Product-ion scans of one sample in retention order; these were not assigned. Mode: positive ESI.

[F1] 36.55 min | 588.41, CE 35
# large, > 33 %
362.21	475.39	570.39
# medium, 8–33 %
457.35	476.37	571.46	588.47
# small, ≤ 8 %
249.14	344.28	363.31	380.29	474.21

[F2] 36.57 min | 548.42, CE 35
# large, > 33 %
322.26	434.50	435.41
# medium, 8–33 %
208.57	209.20	321.36	339.32	452.42	530.31
# small, ≤ 8 %
226.16	228.14	340.29	341.31	417.36	531.26

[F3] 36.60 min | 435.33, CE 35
# large, > 33 %
209.15	322.32
# medium, 8–33 %
226.18	321.40	339.33	417.23
# small, ≤ 8 %
208.24

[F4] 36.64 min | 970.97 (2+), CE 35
# large, > 33 %
839.82	848.67	878.51	896.33	904.92	905.63	950.40	954.19	1063.52	1120.59
# medium, 8–33 %
821.33	887.64	891.15	897.11	953.45	991.56	1121.67	1548.81

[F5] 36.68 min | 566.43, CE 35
# large, > 33 %
322.20	435.33	453.37	548.55
# medium, 8–33 %
209.13	228.16	340.26	341.24	454.39	547.94
# small, ≤ 8 %
227.15

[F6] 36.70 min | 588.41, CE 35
# large, > 33 %
362.28	475.26	570.56	571.62
# medium, 8–33 %
457.36	476.36	569.85	588.47
# small, ≤ 8 %
249.18	344.21	361.39	363.41	380.18	493.43	552.31

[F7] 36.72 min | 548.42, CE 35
# large, > 33 %
322.29	435.33
# medium, 8–33 %
209.16	321.41	339.28	434.32	452.36	530.38
# small, ≤ 8 %
208.28	226.21	228.16	340.35	341.31	417.46	529.48	531.25

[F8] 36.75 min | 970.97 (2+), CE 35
# large, > 33 %
839.75	848.40	878.46	896.30	904.95	950.49	991.50	1063.48	1120.56
# medium, 8–33 %
774.99	779.35	821.45	887.75	891.00	953.31	954.10	1420.66	1548.65

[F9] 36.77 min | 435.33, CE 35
# large, > 33 %
209.14	322.28
# medium, 8–33 %
226.14	321.30	339.17	417.14
# small, ≤ 8 %
208.16	418.06

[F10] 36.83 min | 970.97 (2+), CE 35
# large, > 33 %
840.06	848.46	878.44	896.29	904.92	953.72	1063.38	1120.60
# medium, 8–33 %
664.33	779.48	821.52	887.80	891.05	950.41	952.67	991.56	1420.67	1548.76

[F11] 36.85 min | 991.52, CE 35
# large, > 33 %
878.44	963.53	973.60	974.50
# medium, 8–33 %
664.38	761.37	779.41	805.66	860.29	876.63	892.44	946.51	955.11	956.52	972.81
# small, ≤ 8 %
850.24	875.61	927.74

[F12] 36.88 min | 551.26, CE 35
# large, > 33 %
523.28	533.22	534.22
# medium, 8–33 %
252.12	324.40	363.15	436.45	437.28	438.12	506.29	507.18	514.95	516.22	531.00	532.46
# small, ≤ 8 %
429.19	456.91	505.14

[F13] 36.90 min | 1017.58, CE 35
# large, > 33 %
999.03	999.75	1000.68
# medium, 8–33 %
585.96	614.36	631.38	668.57	699.27	881.04	881.86	903.07	937.43	980.83	981.79	982.58	995.71	996.79	998.08

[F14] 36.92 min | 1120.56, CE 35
# large, > 33 %
1007.63	1092.50	1102.56	1103.60
# medium, 8–33 %
551.09	878.48	906.51	989.49	990.88	1005.74	1006.92	1021.65	1075.63	1085.43	1101.24
# small, ≤ 8 %
765.65	983.92	1074.65

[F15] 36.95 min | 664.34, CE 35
# large, > 33 %
636.41	645.58	646.36	647.36
# medium, 8–33 %
550.00	551.32	570.13	570.96	619.34	620.19	626.06	628.17	629.28	643.97
# small, ≤ 8 %
375.26	517.33	579.32	618.31

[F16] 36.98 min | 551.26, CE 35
# large, > 33 %
533.13	534.22
# medium, 8–33 %
252.21	437.37	438.20	506.25	507.11	515.24	516.25	522.74	523.37	530.97	532.41
# small, ≤ 8 %
324.19	347.12	363.15	436.44	457.13

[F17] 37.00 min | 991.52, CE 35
# large, > 33 %
878.39	963.62	973.54	974.53
# medium, 8–33 %
551.34	664.54	764.42	805.35	860.46	861.53	876.37	892.51	924.49	925.35	945.25	946.64	956.54	972.83

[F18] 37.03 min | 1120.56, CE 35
# large, > 33 %
1007.50	1092.56	1102.63	1103.60
# medium, 8–33 %
860.53	878.56	890.31	991.70	1006.68	1021.21	1075.54	1084.87	1085.63	1093.46	1101.51
# small, ≤ 8 %
934.48	983.25	990.81

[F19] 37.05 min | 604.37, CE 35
# large, > 33 %
265.12	378.23	491.41	585.64	586.32
# medium, 8–33 %
360.26	475.62	483.03	489.99	509.93	511.00	557.86	559.89	560.78	565.97	568.04	583.99	587.24

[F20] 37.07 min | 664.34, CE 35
# large, > 33 %
646.23	647.41
# medium, 8–33 %
549.95	551.37	617.87	619.26	620.19	627.44	628.25	629.30	636.28	643.88	645.53
# small, ≤ 8 %
403.16	472.12	517.26	571.02	644.88

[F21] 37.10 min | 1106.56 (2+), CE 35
# large, > 33 %
1087.58	1088.52	1091.72
# medium, 8–33 %
551.18	779.43	878.52	956.49	991.88	1024.75	1033.18	1089.67	1220.51	1333.79	1334.67	1432.65	1547.80	1548.83	1810.04

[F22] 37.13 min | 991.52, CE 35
# large, > 33 %
878.52	963.46	973.48	974.49
# medium, 8–33 %
550.98	692.24	860.52	861.46	862.52	874.51	876.69	892.39	927.54	946.55	954.76	955.71	956.52	972.69

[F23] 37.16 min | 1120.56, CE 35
# large, > 33 %
1007.43	1092.65	1102.48	1103.55
# medium, 8–33 %
860.35	878.40	906.51	989.56	991.66	1021.39	1075.56	1085.72	1101.41
# small, ≤ 8 %
664.34	761.39	890.22	973.48	1057.52

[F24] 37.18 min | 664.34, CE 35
# large, > 33 %
636.35	645.74	646.46	647.41
# medium, 8–33 %
535.39	541.90	543.07	549.93	551.30	570.00	571.08	618.21	619.28	620.08	620.83	628.19	629.26	644.05

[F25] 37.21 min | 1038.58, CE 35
# large, > 33 %
470.33	569.40	1019.60	1020.29	1020.90
# medium, 8–33 %
357.41	551.00	654.35	682.50	711.51	826.56	901.61	915.83	923.78	943.82	944.76	1000.00	1010.76

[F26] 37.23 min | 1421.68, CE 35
# large, > 33 %
1402.83	1403.75
# medium, 8–33 %
991.65	1104.68	1120.55	1291.65	1307.63	1308.74	1375.79	1376.65	1385.59	1386.52	1392.61	1393.92	1395.71	1404.85
# small, ≤ 8 %
779.48	1321.52

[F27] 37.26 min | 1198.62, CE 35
# large, > 33 %
1145.02	1179.60	1180.74	1181.77
# medium, 8–33 %
612.26	711.47	826.51	941.51	1043.94	1094.27	1110.51	1112.20	1146.37	1149.19	1162.07	1166.92	1170.95	1177.82

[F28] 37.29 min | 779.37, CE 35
# large, > 33 %
664.43	666.29	751.37	761.24	762.42
# medium, 8–33 %
437.25	480.21	534.30	551.29	591.37	646.45	647.38	648.53	649.45	657.01	734.46	744.33
# small, ≤ 8 %
742.81

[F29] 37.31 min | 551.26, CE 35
# large, > 33 %
533.17	534.21
# medium, 8–33 %
252.20	346.99	437.27	438.19	506.27	507.17	515.08	516.32	523.26	532.42
# small, ≤ 8 %
381.21	436.45	456.99	505.17	522.58	531.01

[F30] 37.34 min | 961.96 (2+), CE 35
# large, > 33 %
839.83	848.70	878.49	896.43	904.92	905.56	932.47	991.51	1045.46	1120.56	1121.70
# medium, 8–33 %
779.47	803.48	840.53	879.49	897.18	992.51	1420.66

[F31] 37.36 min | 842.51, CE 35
# large, > 33 %
805.99	824.12
# medium, 8–33 %
387.33	705.94	707.07	719.81	727.91	749.06	782.51	795.72	806.75	821.97	823.01	825.13	825.86
# small, ≤ 8 %
555.29	797.91	799.03

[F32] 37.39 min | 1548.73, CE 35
# large, > 33 %
1530.82	1531.85
# medium, 8–33 %
878.44	1120.55	1402.59	1420.19	1435.70	1503.11	1512.95	1513.76	1514.73	1520.67
# small, ≤ 8 %
664.46	1102.34	1249.87	1418.64	1449.74	1486.64

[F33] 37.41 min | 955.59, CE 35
# large, > 33 %
387.43	936.52	937.52
# medium, 8–33 %
818.89	824.26	827.88	833.11	840.83	844.12	890.04	893.74	917.43	918.92	924.34	933.33	935.14	938.48	939.10

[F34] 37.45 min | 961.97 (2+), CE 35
# large, > 33 %
839.77	848.41	849.04	878.51	896.81	905.28	932.47	991.54	1045.45	1120.61	1121.62
# medium, 8–33 %
775.15	803.35	879.53	896.08	992.63	1046.59	1420.67

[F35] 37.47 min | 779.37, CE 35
# large, > 33 %
551.22	664.61	666.36	751.39	760.72	761.44	762.40
# medium, 8–33 %
437.18	480.26	534.33	619.29	636.58	646.42	647.30	733.63	734.43	743.16	744.35

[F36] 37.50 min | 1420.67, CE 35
# large, > 33 %
1402.71	1403.71
# medium, 8–33 %
1120.43	1160.66	1291.61	1307.64	1321.87	1375.46	1376.65	1384.93	1385.86	1392.63	1401.94
# small, ≤ 8 %
878.53	991.67	1079.77	1206.85	1289.43

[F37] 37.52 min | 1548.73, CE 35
# large, > 33 %
1513.91	1530.78	1531.62
# medium, 8–33 %
779.67	878.73	991.78	1120.55	1206.99	1321.41	1402.86	1435.49	1449.62	1487.90	1520.71	1530.01
# small, ≤ 8 %
1117.63	1249.57	1433.19

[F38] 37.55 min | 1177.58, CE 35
# large, > 33 %
1064.56	1149.76	1158.85	1159.71	1160.72
# medium, 8–33 %
850.46	860.25	861.19	878.67	991.57	1040.72	1048.62	1062.71	1063.77	1078.61	1102.64	1115.27	1141.67

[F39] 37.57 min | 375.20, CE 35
# large, > 33 %
261.01	356.91
# medium, 8–33 %
233.07	358.07	374.94
# small, ≤ 8 %
330.41	331.08	334.00	339.20	346.64	354.87

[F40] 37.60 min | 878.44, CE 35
# large, > 33 %
765.56	850.59	859.90	860.69	861.60
# medium, 8–33 %
551.40	579.36	664.41	692.25	749.47	761.39	763.63	764.93	779.48	832.71	833.61	841.96	843.46

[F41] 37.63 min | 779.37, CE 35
# large, > 33 %
664.38	666.34	761.32	762.43
# medium, 8–33 %
437.08	480.29	551.36	642.97	646.42	647.37	656.94	684.98	734.42	742.55	743.32	744.36	751.49	760.56

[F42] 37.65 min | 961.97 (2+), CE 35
# large, > 33 %
589.23	617.40	667.24	685.25	702.29	798.45	839.75	846.54	944.46	991.52	1045.42	1120.49
# medium, 8–33 %
554.18	572.15	815.35	848.45	878.61	905.13

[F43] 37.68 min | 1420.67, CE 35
# large, > 33 %
1402.68	1403.65
# medium, 8–33 %
878.55	1120.63	1178.70	1206.65	1291.66	1306.90	1307.66	1321.37	1375.76	1376.81	1384.79	1385.62	1392.67
# small, ≤ 8 %
1290.56	1304.76	1374.80

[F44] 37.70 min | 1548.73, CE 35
# large, > 33 %
1530.70	1531.68
# medium, 8–33 %
991.62	1120.76	1402.61	1512.95	1513.72	1514.70	1520.78	1521.91	1532.71
# small, ≤ 8 %
878.29	1102.49	1291.69	1435.84	1449.75	1503.61	1504.70

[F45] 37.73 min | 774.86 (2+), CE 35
# large, > 33 %
738.24	756.08	757.09
# medium, 8–33 %
637.89	652.06	652.98	660.27	661.08	671.25	710.33	718.30	731.02	753.91	754.97	758.04	878.54	991.58	1120.57

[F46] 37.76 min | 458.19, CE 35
# large, > 33 %
345.04	430.12	440.08	441.06
# medium, 8–33 %
229.01	230.03	343.08	355.03	373.18	413.17	414.39	415.07	423.14
# small, ≤ 8 %
183.05	201.11	395.13	412.10	439.21

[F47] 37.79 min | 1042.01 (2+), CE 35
# large, > 33 %
878.40	905.18	962.20	989.09	991.53	997.50	998.12	1024.74	1120.58	1205.51
# medium, 8–33 %
896.66	963.41	1092.47	1420.69	1548.77	1695.77	1808.75	1809.73

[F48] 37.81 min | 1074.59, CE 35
# large, > 33 %
617.44	667.44	683.32	684.46	685.19	770.20	780.51	797.13	798.37	815.40	846.46	911.48	928.38	1055.96	1056.79	1057.58
# medium, 8–33 %
570.26	1029.58

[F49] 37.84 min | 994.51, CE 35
# large, > 33 %
966.55	976.55	977.62
# medium, 8–33 %
530.40	880.59	881.50	949.61	950.60	958.61	959.52	965.72	975.74
# small, ≤ 8 %
722.35	739.46	768.48	879.58	932.56	949.01

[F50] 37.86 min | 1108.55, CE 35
# large, > 33 %
644.36	1090.50	1091.58
# medium, 8–33 %
465.36	627.55	763.49	781.53	823.50	882.36	937.52	994.31	995.52	1064.67	1072.59	1073.47	1080.55	1089.80
# small, ≤ 8 %
1063.62

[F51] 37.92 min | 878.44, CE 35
# large, > 33 %
765.31	850.41	860.37	861.52
# medium, 8–33 %
741.50	748.37	761.33	763.66	779.43	833.58	842.02	843.39	859.31
# small, ≤ 8 %
551.37	650.37	666.28	784.93	832.64

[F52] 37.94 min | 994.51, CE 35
# large, > 33 %
966.55	976.03	976.71	977.59
# medium, 8–33 %
756.48	879.42	880.41	881.53	932.33	947.68	948.72	949.68	950.78	958.52	959.47	965.83
# small, ≤ 8 %
768.47	857.58

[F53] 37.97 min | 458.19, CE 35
# large, > 33 %
345.04	415.04	430.10	440.10	441.06
# medium, 8–33 %
229.02	230.12	337.00	343.21	372.97	412.08	413.20	414.16	416.92	422.20	423.18	437.89	439.33

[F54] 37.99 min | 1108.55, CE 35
# large, > 33 %
644.34	1090.59	1091.66
# medium, 8–33 %
465.28	627.36	676.33	763.32	781.44	823.43	882.34	937.69	994.57	1063.45	1064.54	1073.08	1080.73	1087.85	1089.63

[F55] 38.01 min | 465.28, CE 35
# large, > 33 %
437.23	447.39
# medium, 8–33 %
352.14	380.19	419.23	421.18	445.07	446.61
# small, ≤ 8 %
239.06	362.19	370.83	428.90	464.96

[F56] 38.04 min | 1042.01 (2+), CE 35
# large, > 33 %
878.43	962.12	989.17	991.53	997.78	1023.87	1024.71
# medium, 8–33 %
879.60	896.92	905.28	1020.60	1120.66	1121.66	1205.50	1548.75	1695.83	1696.68	1808.89

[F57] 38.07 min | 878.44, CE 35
# large, > 33 %
765.38	850.61	860.22	861.48
# medium, 8–33 %
692.21	761.45	763.63	764.68	779.60	833.43	841.87	843.49
# small, ≤ 8 %
551.33	664.55	742.10	756.17	849.94	858.04

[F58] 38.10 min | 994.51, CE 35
# large, > 33 %
966.65	976.56	977.51
# medium, 8–33 %
857.58	871.87	880.45	881.37	947.90	949.33	950.59	957.86	958.57	959.59	965.60	975.62
# small, ≤ 8 %
530.28	933.52	949.96

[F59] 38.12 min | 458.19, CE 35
# large, > 33 %
345.12	415.02	430.09	440.13	441.24
# medium, 8–33 %
229.14	230.09	232.93	336.92	343.14	398.70	412.06	413.19	414.10	422.09	423.06	439.32
# small, ≤ 8 %
416.96

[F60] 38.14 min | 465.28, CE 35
# large, > 33 %
447.06
# medium, 8–33 %
352.15	419.17	421.13	437.38	448.12
# small, ≤ 8 %
238.97	370.97	380.08	422.11	429.06	436.72	445.16

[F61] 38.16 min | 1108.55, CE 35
# large, > 33 %
644.31	882.53	1089.63	1090.54	1091.64
# medium, 8–33 %
465.46	763.38	781.25	937.59	985.80	993.71	994.66	1045.99	1063.57	1064.79	1071.91	1080.68	1087.88

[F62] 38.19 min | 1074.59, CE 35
# large, > 33 %
570.14	617.43	685.32	702.22	798.28	815.42	846.65	911.53	928.37	1037.97	1041.65	1055.64	1056.61	1057.53
# medium, 8–33 %
667.42	797.29	883.27	1047.62

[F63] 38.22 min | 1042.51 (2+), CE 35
# large, > 33 %
848.57	878.65	905.05	953.48	962.10	988.70	991.54	997.52	998.21	1024.20	1120.62
# medium, 8–33 %
905.94	963.57	980.25	1025.19	1205.46	1291.74	1548.68

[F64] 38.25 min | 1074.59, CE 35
# large, > 33 %
617.47	667.25	780.26	798.32	815.25	846.46	928.63	1055.75	1056.60	1057.38
# medium, 8–33 %
569.99	639.54	684.86	702.37	797.16	911.48	1027.62	1037.96

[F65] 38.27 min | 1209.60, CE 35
# large, > 33 %
1165.63	1191.54	1192.64
# medium, 8–33 %
1108.51	1148.15	1173.36	1174.66	1179.85	1181.76	1190.40
# small, ≤ 8 %
727.57	954.45	1073.10	1145.53	1156.05	1164.67	1167.77	1180.99

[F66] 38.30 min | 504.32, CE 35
# large, > 33 %
485.47	486.13	486.96
# medium, 8–33 %
217.13	245.13	260.20	358.18	389.89	410.06	410.99	445.00	459.39	460.28	461.11	463.04	468.02	476.17	484.24

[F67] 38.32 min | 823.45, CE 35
# large, > 33 %
805.02
# medium, 8–33 %
687.05	709.06	710.35	778.28	779.26	786.93	787.77	795.46	802.88	805.81	806.45
# small, ≤ 8 %
686.22	700.95	729.80	761.38	777.05	784.91

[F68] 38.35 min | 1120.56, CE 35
# large, > 33 %
1007.66	1092.51	1101.95	1102.66	1103.67
# medium, 8–33 %
878.08	907.48	983.69	991.47	998.06	1021.34	1034.70	1068.90	1074.83	1075.74	1076.70	1084.13	1084.92

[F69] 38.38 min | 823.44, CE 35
# large, > 33 %
795.45	804.99	806.05
# medium, 8–33 %
686.98	708.87	728.92	730.06	777.50	779.42	786.82	787.67	794.44	802.99
# small, ≤ 8 %
465.36	597.26	692.54	701.06	776.60

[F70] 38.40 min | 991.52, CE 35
# large, > 33 %
878.55	963.42	972.83	973.53	974.50
# medium, 8–33 %
763.36	854.90	860.56	868.67	876.66	892.50	927.57	946.69	947.76	954.75	955.61	956.41	970.80

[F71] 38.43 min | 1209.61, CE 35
# large, > 33 %
1165.61	1191.09	1191.71	1192.59
# medium, 8–33 %
1081.42	1087.01	1148.74	1164.31	1173.31	1174.53	1181.64
# small, ≤ 8 %
983.26	1078.53	1096.56	1168.79	1172.36	1179.94	1189.89

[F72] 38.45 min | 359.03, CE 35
# large, > 33 %
341.07
# medium, 8–33 %
212.19	331.14	339.10	340.40	342.04	359.06
# small, ≤ 8 %
244.53	245.27	313.06	314.20	315.18	318.02	323.11

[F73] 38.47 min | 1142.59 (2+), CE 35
# large, > 33 %
938.22	946.98	956.03	961.59	969.62	1020.15	1027.78	1108.92	1120.07	1123.55	1124.29	1124.94	1437.86	1818.89	1819.88
# medium, 8–33 %
846.36	1004.17	1095.75

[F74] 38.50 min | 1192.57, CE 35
# large, > 33 %
1148.72	1173.78	1174.66	1175.62
# medium, 8–33 %
710.31	727.67	937.30	1110.35	1127.73	1128.75	1145.99	1147.70	1155.88	1156.71	1157.59	1159.92	1164.44	1169.51

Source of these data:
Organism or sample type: Homo sapiens
Mass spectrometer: Thermo LTQ XL
Run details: fraction: gel slice 7; material: sweat; method: gel loaded with 175ug_Peptide; treatment: exercise on treadmill; chromatography: Reversed phase; Easy-Spray PepMap 50µm x 150µm, 100Å, 2µm
Data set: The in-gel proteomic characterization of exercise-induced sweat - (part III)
